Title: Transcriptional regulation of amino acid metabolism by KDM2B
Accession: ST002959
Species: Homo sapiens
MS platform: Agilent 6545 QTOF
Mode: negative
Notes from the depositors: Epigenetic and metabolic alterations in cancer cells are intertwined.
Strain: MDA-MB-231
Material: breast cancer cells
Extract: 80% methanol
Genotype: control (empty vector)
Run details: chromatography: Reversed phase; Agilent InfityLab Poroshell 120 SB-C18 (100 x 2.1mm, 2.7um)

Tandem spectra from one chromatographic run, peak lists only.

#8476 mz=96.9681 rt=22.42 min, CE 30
Large: 78.957
Small: 79.956

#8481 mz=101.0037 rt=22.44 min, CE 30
Large: 101.004
Small: 50.946; 58.428; 67.380; 72.161; 97.719

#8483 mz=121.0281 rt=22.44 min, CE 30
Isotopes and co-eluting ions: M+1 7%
Large: 121.028
Small: 57.586; 63.186; 71.663; 91.240; 91.355; 97.719; 99.147

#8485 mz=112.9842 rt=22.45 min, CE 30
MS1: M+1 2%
Large: 68.994
Small: 112.984

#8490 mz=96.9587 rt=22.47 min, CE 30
Large: 96.958
Medium: 78.957
Small: 79.956

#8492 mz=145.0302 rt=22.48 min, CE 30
Large: 145.030
Medium: 87.024; 101.004
Small: 79.962; 102.108; 108.886; 112.849

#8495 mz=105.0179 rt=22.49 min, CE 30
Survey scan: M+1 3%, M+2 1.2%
Large: 72.992; 105.018
Medium: 59.013; 75.007
Small: 72.045

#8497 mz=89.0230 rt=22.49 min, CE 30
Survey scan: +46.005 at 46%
Large: 89.023
Medium: 60.992; 71.414
Small: 71.848; 72.992

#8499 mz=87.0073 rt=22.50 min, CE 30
Large: 87.008
Medium: 54.587; 56.446; 64.087; 72.923

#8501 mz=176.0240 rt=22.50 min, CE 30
Large: 101.004; 146.026
Medium: 100.007; 133.030; 145.029; 146.960
Small: 72.992; 78.957; 131.014; 174.009

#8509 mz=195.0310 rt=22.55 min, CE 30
Large: 160.840
Small: 61.009; 75.007; 89.004; 116.998; 130.991; 158.845; 162.838; 193.015

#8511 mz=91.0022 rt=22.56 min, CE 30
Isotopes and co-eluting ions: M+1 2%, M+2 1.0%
Large: 66.905; 70.892; 72.492

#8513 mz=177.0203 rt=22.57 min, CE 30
Large: 101.004
Medium: 100.008; 133.029; 146.026; 175.004
Small: 78.957; 131.015; 141.867; 158.925; 177.019

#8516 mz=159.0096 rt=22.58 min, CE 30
Large: 159.010
Medium: 101.004
Small: 71.936; 73.067; 97.064; 97.991; 100.008; 115.019; 130.983

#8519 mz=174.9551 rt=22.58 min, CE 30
Large: 146.959
Medium: 72.992; 100.008; 101.004; 118.965; 145.029; 146.026
Small: 75.007; 117.034; 130.943

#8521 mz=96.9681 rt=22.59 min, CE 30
Large: 78.957
Medium: 79.956

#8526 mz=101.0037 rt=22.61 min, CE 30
Large: 101.004
Small: 51.704; 85.578

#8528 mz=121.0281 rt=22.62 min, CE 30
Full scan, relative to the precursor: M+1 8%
Large: 121.028
Small: 71.664; 91.439

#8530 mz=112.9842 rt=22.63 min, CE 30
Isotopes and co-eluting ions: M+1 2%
Large: 68.994
Small: 112.984

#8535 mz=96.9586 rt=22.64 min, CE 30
Large: 96.958
Medium: 78.957
Small: 79.956

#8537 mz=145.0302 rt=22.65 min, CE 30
Large: 145.030
Medium: 87.024; 101.004
Small: 115.919

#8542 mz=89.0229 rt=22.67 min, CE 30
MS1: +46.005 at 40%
Large: 89.023
Medium: 59.012; 60.992; 71.415
Small: 72.474; 77.287

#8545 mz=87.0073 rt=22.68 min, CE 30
Large: 87.007
Medium: 72.649

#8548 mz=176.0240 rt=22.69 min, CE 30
Large: 101.004; 146.026
Medium: 100.008; 133.030; 145.028; 146.959
Small: 72.992; 78.957; 131.014; 174.007

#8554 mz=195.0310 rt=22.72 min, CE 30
Large: 160.840
Small: 89.003; 116.999; 130.991; 190.999

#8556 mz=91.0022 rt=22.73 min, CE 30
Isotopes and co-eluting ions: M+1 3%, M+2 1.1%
Large: 56.946; 72.493; 87.711

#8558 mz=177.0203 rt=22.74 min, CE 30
Large: 101.004
Medium: 100.008; 133.029; 146.026; 175.004
Small: 78.957; 92.995; 131.015; 141.867; 177.020

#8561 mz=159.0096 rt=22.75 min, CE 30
Large: 159.010
Medium: 101.004
Small: 71.934; 97.064; 100.008; 101.856; 102.987; 115.019; 116.002; 130.982

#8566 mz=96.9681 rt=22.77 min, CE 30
Large: 78.957
Medium: 79.956

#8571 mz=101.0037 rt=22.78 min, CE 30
Large: 101.004
Small: 51.649; 57.033; 57.186; 57.610; 72.029; 72.160

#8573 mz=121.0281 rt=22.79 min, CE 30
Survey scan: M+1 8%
Large: 121.028
Small: 52.742; 66.750; 71.662; 87.298; 97.720

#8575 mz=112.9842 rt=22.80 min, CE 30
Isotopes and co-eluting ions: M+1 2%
Large: 68.994
Small: 112.984

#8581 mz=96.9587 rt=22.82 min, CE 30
Large: 96.958
Medium: 78.957
Small: 79.956

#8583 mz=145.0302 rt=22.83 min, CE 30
Large: 145.030
Medium: 87.024; 101.004
Small: 82.895; 102.049; 107.892

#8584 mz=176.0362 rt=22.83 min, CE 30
Large: 101.004; 146.026
Medium: 100.008; 146.960
Small: 72.992; 131.015; 133.029; 145.029; 174.007; 176.036

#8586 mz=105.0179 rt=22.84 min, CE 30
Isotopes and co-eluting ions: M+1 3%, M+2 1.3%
Large: 72.992; 105.018
Medium: 59.013; 75.008
Small: 72.044

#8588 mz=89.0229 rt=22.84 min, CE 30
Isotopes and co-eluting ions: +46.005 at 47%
Large: 89.023
Medium: 59.012; 60.992; 71.412
Small: 51.149; 53.574; 55.430; 61.366; 74.638; 76.394

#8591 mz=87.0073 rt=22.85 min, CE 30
Large: 87.008
Medium: 59.963; 69.106; 73.903; 84.559

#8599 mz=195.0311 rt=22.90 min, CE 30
Large: 160.840
Small: 61.009; 75.007; 89.004; 116.998; 130.991

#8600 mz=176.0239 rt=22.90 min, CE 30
Large: 101.004; 146.026
Medium: 100.008; 133.029; 146.959
Small: 72.992; 75.007; 78.957; 131.014; 145.029

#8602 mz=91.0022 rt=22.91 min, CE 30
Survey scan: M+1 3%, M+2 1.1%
Large: 55.569; 61.981; 72.105; 72.491; 87.310; 88.229

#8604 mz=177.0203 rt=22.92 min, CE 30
Large: 101.004
Medium: 100.008; 133.031; 146.026; 175.004
Small: 78.957; 113.001; 131.015; 141.867; 177.020

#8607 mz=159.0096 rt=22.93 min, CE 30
Large: 159.010
Medium: 101.004
Small: 59.012; 71.934; 74.916; 100.008; 101.127; 115.019; 117.974; 130.983

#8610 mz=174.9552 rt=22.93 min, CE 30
Large: 146.959
Medium: 72.992; 100.007; 101.004; 145.029; 146.026
Small: 75.007; 117.035; 118.965; 131.014

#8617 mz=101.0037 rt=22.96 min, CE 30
Large: 101.004
Small: 55.558; 57.033; 60.135; 72.158; 86.445; 96.758

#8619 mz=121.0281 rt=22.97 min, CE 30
Large: 121.028
Small: 50.067; 58.993; 64.721; 71.662; 72.510; 83.460

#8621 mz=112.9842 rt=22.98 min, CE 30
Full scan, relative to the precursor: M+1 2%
Large: 68.994
Small: 112.984

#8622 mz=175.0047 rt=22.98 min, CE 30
Large: 146.959
Medium: 72.992; 100.007; 101.004; 145.029; 146.026
Small: 75.007; 117.035; 118.965; 130.943

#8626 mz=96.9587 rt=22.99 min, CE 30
Large: 96.958
Medium: 78.957
Small: 79.956

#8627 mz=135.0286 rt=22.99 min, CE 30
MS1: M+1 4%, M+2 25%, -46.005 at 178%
Large: 72.920; 75.007; 107.035; 135.030
Medium: 68.880; 101.027; 111.147

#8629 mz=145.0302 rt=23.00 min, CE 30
Large: 145.030
Medium: 87.024; 101.004
Small: 56.890; 76.047; 110.137; 118.142

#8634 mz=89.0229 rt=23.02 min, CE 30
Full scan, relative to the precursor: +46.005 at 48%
Large: 89.023
Medium: 60.992
Small: 59.012; 72.992

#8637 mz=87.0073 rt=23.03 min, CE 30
Large: 87.008
Medium: 56.777; 72.648

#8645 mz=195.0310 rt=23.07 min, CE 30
Large: 160.840
Small: 61.009; 75.007; 89.003; 116.998; 130.991; 193.015

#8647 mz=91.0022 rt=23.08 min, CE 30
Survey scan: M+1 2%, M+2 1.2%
Large: 60.104; 71.636; 74.900; 79.376; 87.067

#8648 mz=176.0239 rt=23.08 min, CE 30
Large: 101.004; 146.026
Medium: 100.007; 133.029; 145.029; 146.960
Small: 72.992; 75.007; 131.014; 174.007

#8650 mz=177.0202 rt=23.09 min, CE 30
Large: 101.004
Medium: 100.008; 133.029; 146.026; 175.004
Small: 78.957; 113.001; 131.015; 141.867; 177.019

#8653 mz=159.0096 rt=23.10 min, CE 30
Large: 159.010
Medium: 101.004
Small: 62.947; 71.936; 97.064; 100.007; 102.987; 115.019; 130.982

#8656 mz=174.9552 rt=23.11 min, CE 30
Large: 146.959
Medium: 72.992; 100.008; 101.004; 145.029; 146.026
Small: 75.007; 117.035; 118.965; 131.015

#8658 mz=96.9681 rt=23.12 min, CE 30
Large: 78.957
Small: 79.956

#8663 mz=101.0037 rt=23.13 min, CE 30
Large: 101.003
Small: 51.853; 52.383; 69.015; 70.637; 72.166; 93.576; 97.717; 98.364

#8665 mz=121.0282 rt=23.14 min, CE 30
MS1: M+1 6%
Large: 121.028
Small: 58.994; 66.956; 71.663; 86.169

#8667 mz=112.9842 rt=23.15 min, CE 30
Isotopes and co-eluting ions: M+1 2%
Large: 68.994
Small: 112.984

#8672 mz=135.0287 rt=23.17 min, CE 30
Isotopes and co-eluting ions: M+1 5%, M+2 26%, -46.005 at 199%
Large: 75.007; 135.030

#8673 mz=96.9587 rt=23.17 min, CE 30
Large: 96.958
Medium: 78.957
Small: 79.956

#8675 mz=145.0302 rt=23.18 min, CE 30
Large: 145.030
Medium: 87.024; 101.004
Small: 61.592; 71.634; 97.718

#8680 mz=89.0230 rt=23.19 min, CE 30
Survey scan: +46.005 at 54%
Large: 89.023
Medium: 60.992
Small: 72.992

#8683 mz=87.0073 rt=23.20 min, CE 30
Large: 87.008
Medium: 52.389; 63.823; 72.649; 84.449

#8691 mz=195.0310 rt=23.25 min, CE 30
Large: 160.840
Small: 61.009; 89.004; 130.991; 158.845; 190.999

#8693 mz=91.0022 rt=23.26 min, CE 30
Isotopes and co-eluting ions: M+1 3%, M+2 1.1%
Large: 50.993; 71.633

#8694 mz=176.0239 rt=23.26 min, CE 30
Large: 101.004; 146.026
Medium: 100.007; 133.030; 145.029; 146.960
Small: 72.992; 75.007; 78.957; 131.015

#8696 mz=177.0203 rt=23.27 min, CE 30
Large: 101.004
Medium: 100.008; 133.029; 146.026; 175.004
Small: 78.957; 92.995; 131.014; 141.867; 177.020

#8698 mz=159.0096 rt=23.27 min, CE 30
Large: 159.010
Medium: 101.004
Small: 72.992; 81.949; 97.064; 100.008; 102.988; 114.987; 116.002; 130.982

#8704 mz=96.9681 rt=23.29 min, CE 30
Large: 78.957
Small: 79.956

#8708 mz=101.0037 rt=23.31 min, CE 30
Large: 101.004
Small: 54.502; 71.651; 96.051

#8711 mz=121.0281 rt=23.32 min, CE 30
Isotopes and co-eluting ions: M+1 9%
Large: 121.028
Small: 54.487; 71.663

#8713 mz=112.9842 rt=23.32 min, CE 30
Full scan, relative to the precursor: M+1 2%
Large: 68.994
Small: 112.985

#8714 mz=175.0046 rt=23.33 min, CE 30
Large: 146.959
Medium: 72.992; 100.008; 101.004; 145.029; 146.026
Small: 75.007; 117.035; 118.965; 131.014

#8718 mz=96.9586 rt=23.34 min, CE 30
Large: 96.958
Medium: 78.957
Small: 79.956

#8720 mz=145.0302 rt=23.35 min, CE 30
Large: 145.030
Medium: 87.024; 101.004
Small: 117.044

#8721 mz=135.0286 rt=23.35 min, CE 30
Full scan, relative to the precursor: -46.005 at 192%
Large: 75.007; 135.028
Medium: 59.886; 112.121

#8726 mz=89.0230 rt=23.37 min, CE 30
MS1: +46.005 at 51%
Large: 89.023
Medium: 60.992; 72.992
Small: 59.012

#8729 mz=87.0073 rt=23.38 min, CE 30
Large: 87.007
Medium: 51.930; 63.453; 72.532; 75.454

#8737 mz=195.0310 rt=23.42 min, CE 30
Large: 160.840
Small: 61.009; 75.007; 88.008; 89.003; 116.999; 130.991; 158.845; 190.999; 193.015

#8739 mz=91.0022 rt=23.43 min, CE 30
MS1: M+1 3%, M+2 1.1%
Large: 51.551; 71.635

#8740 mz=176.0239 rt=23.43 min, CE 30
Large: 101.004; 146.026
Medium: 100.008; 133.030; 146.959
Small: 72.992; 75.007; 118.965; 131.016; 145.029

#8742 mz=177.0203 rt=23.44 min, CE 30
Large: 101.004
Medium: 100.008; 133.031; 146.026; 175.004
Small: 78.957; 92.995; 131.015; 141.868; 177.019

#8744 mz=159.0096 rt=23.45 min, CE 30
Large: 159.010
Medium: 101.004
Small: 72.992; 97.028; 100.008; 102.987; 114.987; 116.002; 130.982; 141.866

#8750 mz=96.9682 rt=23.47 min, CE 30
Large: 78.957
Small: 79.956

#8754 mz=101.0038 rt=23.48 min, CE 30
Large: 101.004
Medium: 71.649
Small: 57.477; 63.362

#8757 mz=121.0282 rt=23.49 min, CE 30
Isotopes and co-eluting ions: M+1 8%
Large: 121.028
Small: 58.993; 69.603; 71.663; 96.942

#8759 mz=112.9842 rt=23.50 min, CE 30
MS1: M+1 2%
Large: 68.994
Small: 112.984

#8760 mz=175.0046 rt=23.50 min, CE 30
Large: 146.959
Medium: 72.992; 100.008; 101.004; 145.029; 146.026
Small: 75.008; 117.035; 118.965; 130.943

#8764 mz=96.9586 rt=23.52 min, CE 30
Large: 96.958
Medium: 78.957
Small: 79.956

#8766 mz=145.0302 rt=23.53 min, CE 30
Large: 145.030
Medium: 87.024; 101.004
Small: 65.023

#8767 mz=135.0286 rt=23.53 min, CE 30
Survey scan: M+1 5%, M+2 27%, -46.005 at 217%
Large: 75.007; 135.030
Medium: 88.091; 98.996

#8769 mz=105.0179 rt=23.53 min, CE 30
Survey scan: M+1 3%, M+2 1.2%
Large: 72.992; 105.018
Medium: 59.013; 75.008

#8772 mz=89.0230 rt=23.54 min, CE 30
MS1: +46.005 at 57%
Large: 89.023
Medium: 60.992; 71.412
Small: 83.602

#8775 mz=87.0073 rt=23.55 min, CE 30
Large: 87.008
Medium: 72.649

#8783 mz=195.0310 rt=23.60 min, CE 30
Large: 160.840
Small: 61.009; 75.007; 89.004; 116.998; 130.991; 158.845; 190.999; 195.030
